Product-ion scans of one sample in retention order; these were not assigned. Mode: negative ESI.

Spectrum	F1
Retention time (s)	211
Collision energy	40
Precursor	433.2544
mz;I(rel)
59.0124;100
127.0003;28
283.2641;61
301.8052;15
351.2516;42
365.2666;21
$$$$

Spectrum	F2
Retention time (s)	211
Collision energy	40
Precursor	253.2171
mz;I(rel)
50.0624;1
253.2171;100
$$$$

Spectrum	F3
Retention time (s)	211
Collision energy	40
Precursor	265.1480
mz;I(rel)
96.9590;100
230.0844;3
265.1479;97
$$$$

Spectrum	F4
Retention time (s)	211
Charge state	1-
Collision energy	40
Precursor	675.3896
mz;I(rel)
51.9300;3
61.9870;100
86.0173;4
87.0708;4
369.3199;4
518.1717;4
$$$$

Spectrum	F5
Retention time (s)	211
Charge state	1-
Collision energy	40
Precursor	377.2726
mz;I(rel)
58.9967;33
172.8089;44
216.0435;57
230.1584;35
301.7815;100
333.3198;44
$$$$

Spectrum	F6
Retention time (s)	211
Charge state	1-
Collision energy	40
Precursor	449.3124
mz;I(rel)
64.2111;32
107.4461;38
158.4283;34
301.7831;100
301.8189;31
$$$$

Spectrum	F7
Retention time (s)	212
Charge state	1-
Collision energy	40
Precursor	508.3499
mz;I(rel)
59.0126;17
61.9870;100
192.1953;13
328.7421;16
377.6532;16
$$$$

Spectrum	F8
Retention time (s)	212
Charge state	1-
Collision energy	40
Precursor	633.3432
mz;I(rel)
53.9951;6
61.9871;100
101.8899;5
301.8047;10
446.9896;6
489.5146;6
568.5098;8
$$$$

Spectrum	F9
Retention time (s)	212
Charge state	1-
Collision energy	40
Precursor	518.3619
mz;I(rel)
55.8960;15
60.9304;17
73.0054;17
78.9580;70
152.1357;20
196.0374;23
265.0674;17
301.7892;31
518.3604;100
$$$$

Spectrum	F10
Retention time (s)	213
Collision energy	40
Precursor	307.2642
mz;I(rel)
106.0560;6
130.1331;6
160.9179;5
301.7684;6
301.8014;13
307.2637;100
$$$$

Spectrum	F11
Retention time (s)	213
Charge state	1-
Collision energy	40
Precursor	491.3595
mz;I(rel)
246.1728;51
301.7742;100
301.8103;95
385.3132;54
428.4379;58
491.3631;94
$$$$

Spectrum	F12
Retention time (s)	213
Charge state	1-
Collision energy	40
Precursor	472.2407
mz;I(rel)
61.9871;100
102.9079;10
175.0566;11
194.2423;11
301.7809;25
364.7733;13
374.9829;13
$$$$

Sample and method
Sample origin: Homo sapiens; Rickettsia parkeri
Mass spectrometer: Thermo Q Exactive HF hybrid Orbitrap
This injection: material: A549 cells; strain: A549; treatment: Rickettsia parkeri infection; time: 4 days
Project: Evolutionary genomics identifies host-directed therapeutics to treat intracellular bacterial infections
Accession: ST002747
